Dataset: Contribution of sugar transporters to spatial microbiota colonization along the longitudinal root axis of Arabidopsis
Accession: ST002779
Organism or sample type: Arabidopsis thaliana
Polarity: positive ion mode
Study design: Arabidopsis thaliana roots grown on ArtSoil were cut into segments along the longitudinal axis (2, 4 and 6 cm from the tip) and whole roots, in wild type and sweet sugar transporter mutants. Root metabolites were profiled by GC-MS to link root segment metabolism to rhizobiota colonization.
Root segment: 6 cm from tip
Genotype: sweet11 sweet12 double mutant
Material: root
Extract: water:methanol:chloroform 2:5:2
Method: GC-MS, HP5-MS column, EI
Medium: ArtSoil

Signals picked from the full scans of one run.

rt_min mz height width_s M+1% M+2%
14.91 277.1 2.7e4 2 - -
14.91 291.1 2.5e4 2 32 -
14.91 191.1 2.5e4 2 20 11
14.91 305.1 2.0e4 2 - -
14.91 230.1 1.9e4 2 - -
14.91 130.1 1.6e4 2 - -
15.10 332.1 1.7e4 2 36 20
15.13 73.1 3.6e4 4 - -
15.13 281.0 3.4e4 2 29 20
15.13 221.1 1.9e4 2 - -
15.13 429.1 1.6e4 2 41 -
15.17 217.1 2.1e4 2 21 14
15.34 204.1 1.4e5 2 21 9
15.34 191.1 6.9e4 2 19 11
15.34 73.1 6.1e4 2 12 -
15.34 217.1 4.8e4 2 25 13
15.44 293.2 3.8e4 2 30 7
15.55 292.1 4.2e4 2 30 14
15.55 319.2 2.9e4 2 30 20
15.55 217.1 2.9e4 2 23 13
15.55 205.1 2.4e4 2 21 -
15.55 305.1 1.8e4 2 33 -
15.64 313.3 9.2e5 2 25 7
15.64 117.0 7.0e5 2 10 5
15.64 132.0 3.8e5 2 - -
15.64 73.1 3.8e5 2 11 -
15.64 75.0 2.9e5 2 8 7
15.64 129.0 2.8e5 2 14 -
15.64 145.1 2.4e5 2 14 -
15.64 131.0 1.1e5 2 - -
15.64 201.1 8.7e4 2 17 6
15.64 133.0 7.8e4 2 - -
15.64 285.2 5.3e4 2 24 7
15.64 269.2 5.1e4 2 23 24
15.64 69.1 4.9e4 2 - -
15.64 116.1 3.8e4 2 - -
15.64 83.1 3.4e4 2 - -
15.64 187.1 3.2e4 2 - -
15.64 95.1 3.0e4 2 - -
15.64 185.1 2.8e4 2 17 -
15.64 81.1 2.7e4 2 - -
15.64 159.1 2.6e4 2 20 8
15.64 243.1 2.6e4 2 24 7
15.64 98.1 2.4e4 2 - -
15.64 143.1 2.3e4 2 - -
15.64 134.0 2.1e4 2 - -
15.64 229.1 2.0e4 2 26 8
15.64 171.1 1.9e4 2 18 -
15.64 67.0 1.8e4 2 - -
15.64 257.2 1.7e4 2 27 9
15.64 111.1 1.7e4 2 - -
15.64 71.1 1.6e4 2 - -
15.64 84.1 1.6e4 2 - -
15.64 72.1 1.6e4 2 - -
15.64 328.3 9.2e4 2 27 7
15.64 97.1 3.0e4 2 - -
15.94 259.1 2.1e4 2 23 9
16.05 218.1 1.7e4 2 22 12
16.24 217.1 1.3e5 2 20 9
16.24 73.1 8.8e4 2 9 -
16.24 318.1 7.8e4 2 - -
16.24 191.1 7.2e4 2 18 9
16.24 319.1 3.5e4 2 - -
16.24 265.1 3.3e4 2 28 18
16.24 204.1 2.7e4 2 - -
16.25 305.1 1.4e5 2 30 15
16.26 221.1 2.5e4 2 26 14
16.26 355.1 4.8e4 2 36 23
16.26 281.0 2.5e4 2 29 22
16.44 327.3 1.8e4 2 34 8
16.86 73.1 3.5e4 6 - -
16.86 81.1 1.8e4 2 - -
16.86 67.1 1.7e4 2 - -
16.87 337.3 2.8e4 1 27 -
16.89 339.3 2.0e4 2 30 12
16.89 117.0 1.9e4 5 - -
16.91 314.3 1.7e4 2 27 8
16.92 79.1 3.1e4 2 - -
16.92 95.1 1.9e4 2 - -
16.97 333.1 2.3e4 2 32 18
16.99 357.2 2.1e4 2 31 13
17.05 116.0 3.0e4 3 - -
17.05 134.1 2.2e4 2 - -
17.05 71.1 1.9e4 2 - -
17.06 341.3 8.9e5 2 28 7
17.06 117.0 6.5e5 1 10 4
17.06 132.0 3.8e5 1 - -
17.06 73.1 3.4e5 2 11 -
17.06 129.0 2.7e5 1 13 -
17.06 145.1 2.6e5 1 14 -
17.06 75.0 2.5e5 2 8 7
17.06 356.3 1.2e5 2 29 8
17.06 201.1 1.0e5 2 19 6
17.06 131.0 9.3e4 2 - -
17.06 133.0 8.1e4 2 - -
17.06 313.2 5.5e4 2 30 -
17.06 69.1 5.0e4 2 - -
17.06 297.3 5.0e4 2 24 -
17.06 83.1 3.4e4 2 - -
17.06 116.1 3.4e4 2 - -
17.06 257.2 3.3e4 2 23 7
17.06 97.1 3.3e4 2 - -
17.06 187.1 3.2e4 2 - -
17.06 185.1 3.2e4 2 16 -
17.06 95.1 3.0e4 1 - -
17.06 159.1 2.8e4 1 17 8
17.06 98.1 2.7e4 2 - -
17.06 81.1 2.5e4 2 - -
17.06 143.0 2.3e4 2 - -
17.06 111.1 1.9e4 2 - -
17.06 171.1 1.8e4 1 17 -
17.06 67.0 1.8e4 2 - -
17.06 271.2 1.6e4 2 26 10
17.09 211.0 2.9e4 2 14 -
17.09 243.1 2.4e4 3 25 15
17.10 299.1 5.0e4 2 25 16
17.10 227.0 4.5e4 2 20 -
17.10 315.1 3.1e4 2 25 26
17.10 191.1 1.7e4 2 21 21
17.12 242.1 2.9e4 2 - -
17.12 156.0 2.0e4 2 - -
17.12 414.2 9.4e4 1 35 17
17.20 333.1 2.3e4 2 - -
17.29 73.1 3.3e4 2 - -
17.29 429.1 4.0e4 2 41 30
17.29 355.1 4.0e4 2 34 24
17.29 221.1 3.0e4 2 22 13
17.29 281.0 2.5e4 2 29 19
17.39 218.1 2.1e4 2 20 11
17.83 315.1 1.8e4 2 26 15
17.92 73.1 4.4e4 2 10 -
17.92 299.1 3.7e4 2 27 15
17.92 387.1 3.1e4 2 35 26
18.24 73.1 4.8e4 2 10 -
18.24 281.0 4.3e4 2 28 18
18.24 221.1 4.1e4 2 23 15
18.24 429.1 3.7e4 2 41 -
18.24 355.1 3.8e4 2 38 26
18.24 503.2 1.8e4 2 54 -
19.01 204.1 4.4e4 2 24 11
19.04 217.1 2.7e4 2 26 12
19.10 149.0 1.7e4 2 12 -
19.13 73.1 5.0e4 2 11 -
19.13 355.1 7.9e4 2 34 22
19.13 221.1 5.8e4 2 22 13
19.13 281.0 5.3e4 2 29 19
19.13 429.1 3.5e4 2 44 -
19.13 295.1 1.8e4 2 - -
19.13 503.1 1.7e4 2 - -
19.51 186.1 2.3e4 2 17 7
19.96 217.1 1.3e6 2 24 11
19.96 73.1 8.7e5 2 9 11
19.96 147.1 5.4e5 2 15 13
19.96 169.1 4.1e5 2 15 8
19.96 243.1 2.9e5 2 23 29
19.96 103.1 2.8e5 2 10 5
19.96 129.1 2.6e5 2 14 21
19.96 319.2 2.6e5 2 - -
19.96 191.1 2.0e5 2 18 10
19.96 205.1 1.1e5 2 25 -
19.96 230.1 1.1e5 2 - -
19.96 189.1 9.4e4 2 22 -
19.96 229.1 8.1e4 2 - -
19.96 257.1 7.8e4 2 24 -
19.96 133.0 7.1e4 2 15 13
19.96 157.1 6.5e4 2 15 16
19.96 117.0 6.5e4 2 11 12
19.96 305.1 5.2e4 2 - -
19.96 143.1 4.7e4 2 14 -
19.96 155.1 4.4e4 2 - -
19.96 247.1 2.8e4 2 20 17
19.96 306.1 2.5e4 2 - -
19.96 241.1 2.3e4 2 - -
19.96 233.1 2.2e4 2 - -
19.96 69.0 1.8e4 2 10 16
19.96 101.0 1.7e4 2 - -
19.96 227.1 1.7e4 2 - -
19.96 199.1 1.6e4 2 20 -
19.96 361.2 4.2e6 2 35 17
19.96 437.2 7.1e5 2 40 21
19.96 271.1 5.2e5 2 25 12
19.96 451.3 3.0e5 2 41 22
19.96 331.2 1.2e5 2 32 25
19.96 221.1 1.2e5 2 23 14
19.96 204.1 1.2e5 2 - -
19.96 320.2 1.0e5 2 - -
19.96 231.1 7.2e4 2 - -
19.96 281.0 7.1e4 2 27 18
19.96 259.1 4.8e4 2 21 11
19.96 321.2 4.6e4 2 27 10
19.96 203.1 4.2e4 2 - -
19.96 345.1 4.1e4 2 33 -
19.96 291.1 3.9e4 2 - -
19.96 215.1 3.7e4 2 - -
19.96 295.1 3.2e4 2 29 20
19.96 450.2 3.2e4 2 - -
19.96 347.1 2.8e4 2 36 26
19.96 293.1 2.4e4 2 27 -
19.96 232.1 2.4e4 2 - -
19.96 341.0 2.3e4 2 34 -
19.96 435.2 2.1e4 2 - -
19.96 183.0 1.8e4 2 20 -
19.96 145.1 1.7e4 2 - -
19.96 317.1 1.6e4 2 - -
19.97 355.1 1.1e5 2 36 26
19.97 429.1 8.1e4 2 43 -
19.97 431.1 2.5e4 2 33 25
19.97 503.2 1.8e4 2 48 -
20.02 239.2 1.7e4 2 17 -
20.11 239.2 2.3e4 2 18 4
20.11 148.0 1.6e4 3 - -
20.58 185.1 4.7e4 2 13 -
20.58 361.2 1.6e4 2 27 18
20.67 204.1 2.8e4 2 25 14
20.67 361.2 2.1e4 2 33 18
20.67 217.1 1.7e4 2 - -
20.74 221.1 7.8e4 2 24 13
20.74 355.1 7.8e4 2 36 24
20.74 281.0 6.8e4 2 29 18
20.74 429.1 6.8e4 2 42 29
20.74 73.1 6.0e4 2 9 -
20.74 295.1 2.6e4 2 30 21
20.74 503.2 2.4e4 2 53 -
20.74 341.0 2.1e4 2 29 23
21.12 267.2 2.3e4 2 21 -
21.20 73.1 3.3e4 3 - -
21.20 267.2 2.6e4 3 21 -
21.22 148.0 1.9e4 3 - -
21.40 204.1 3.1e4 2 24 13
21.40 239.1 1.6e4 2 15 6
21.47 73.1 5.4e4 2 10 -
21.47 355.1 7.8e4 2 36 23
21.47 221.1 7.5e4 2 23 14
21.47 281.0 6.5e4 2 30 19
21.47 429.1 5.3e4 2 44 30
21.47 295.1 2.5e4 2 31 22
21.47 503.1 2.1e4 2 51 -
21.47 341.0 2.0e4 2 34 27
21.61 204.1 5.9e4 2 21 10
21.61 217.1 2.0e4 3 - -
21.95 73.1 1.3e5 2 10 -
21.95 324.1 1.2e5 1 29 12
21.95 361.2 1.1e5 1 31 16
21.95 217.1 9.5e4 2 25 14
21.95 169.1 3.6e4 1 14 9
21.95 271.1 3.5e4 2 25 12
21.95 129.0 3.4e4 2 18 -
21.95 243.1 3.1e4 2 25 30
21.95 103.0 3.0e4 2 13 -
21.95 309.1 1.7e4 2 26 12
21.95 450.2 2.5e4 1 42 20
21.99 204.1 1.7e5 2 21 10
21.99 191.1 3.6e4 2 - -
22.15 73.1 6.0e4 2 - -
22.15 355.1 7.7e4 2 36 23
22.15 221.1 7.3e4 2 26 14
22.15 281.0 6.7e4 2 30 20
22.15 295.1 2.6e4 2 33 23
22.15 341.0 2.1e4 2 35 28
22.16 429.1 5.5e4 2 41 29
22.16 503.1 1.8e4 2 49 -
22.75 217.1 2.7e4 2 - -
22.88 281.0 5.0e4 3 27 19
22.88 221.1 4.8e4 2 23 15
22.88 355.1 4.4e4 2 36 24
22.88 295.1 1.6e4 2 33 20
22.88 429.1 3.2e4 2 46 29
23.06 297.1 2.1e4 2 27 14
23.52 83.1 3.4e4 2 9 -
23.52 129.0 2.5e4 2 - -
23.52 133.0 1.7e4 3 - -
23.52 255.2 2.3e4 2 24 20
23.52 394.4 1.9e4 2 32 7
23.52 484.5 1.7e4 2 41 11
23.68 217.1 1.8e4 3 - -
23.71 221.1 3.4e4 3 25 16
23.71 355.1 3.1e4 2 35 25
23.71 429.1 2.1e4 3 43 -
23.92 129.1 1.2e5 2 17 22
23.92 73.1 4.4e4 3 - -
23.92 121.1 4.2e4 2 - -
23.92 145.1 4.1e4 2 - -
23.92 95.1 4.0e4 2 - -
23.92 255.2 3.7e4 2 22 9
23.92 119.1 3.6e4 2 - -
23.92 107.1 3.4e4 2 - -
23.92 133.1 3.3e4 2 - -
23.92 81.1 3.0e4 2 14 -
23.92 159.1 3.0e4 2 - -
23.92 109.1 2.7e4 2 - -
23.92 135.1 2.6e4 2 - -
23.92 163.1 2.4e4 2 17 -
23.92 149.1 2.3e4 2 16 28
23.92 143.1 2.3e4 2 - -
23.92 120.1 2.1e4 2 - -
23.92 85.1 2.0e4 2 9 -
23.92 213.2 2.0e4 2 - -
23.92 69.1 2.0e4 3 12 -
23.92 93.1 2.0e4 2 - -
23.92 71.1 2.0e4 2 12 -
23.92 91.1 1.8e4 2 - -
23.92 173.1 1.8e4 2 - -
23.93 396.4 1.3e5 2 32 6
23.93 357.4 1.2e5 2 28 4
23.93 381.4 5.5e4 2 31 7
23.93 486.5 5.4e4 2 43 12
23.93 356.3 3.5e4 2 - -
23.93 161.1 3.1e4 2 - -
23.93 105.1 2.9e4 2 - -
23.93 275.3 2.4e4 2 24 5
23.93 160.1 2.3e4 2 - -
23.93 217.1 2.2e4 3 22 19
23.93 471.4 1.7e4 2 38 12
24.68 221.1 2.4e4 3 - -
24.68 73.1 3.7e4 4 - -
24.68 355.1 2.2e4 3 37 25
24.68 204.1 2.3e4 3 - -
24.69 361.2 6.3e4 3 33 17
24.69 217.1 3.4e4 3 25 12
25.85 221.1 1.6e4 4 - -
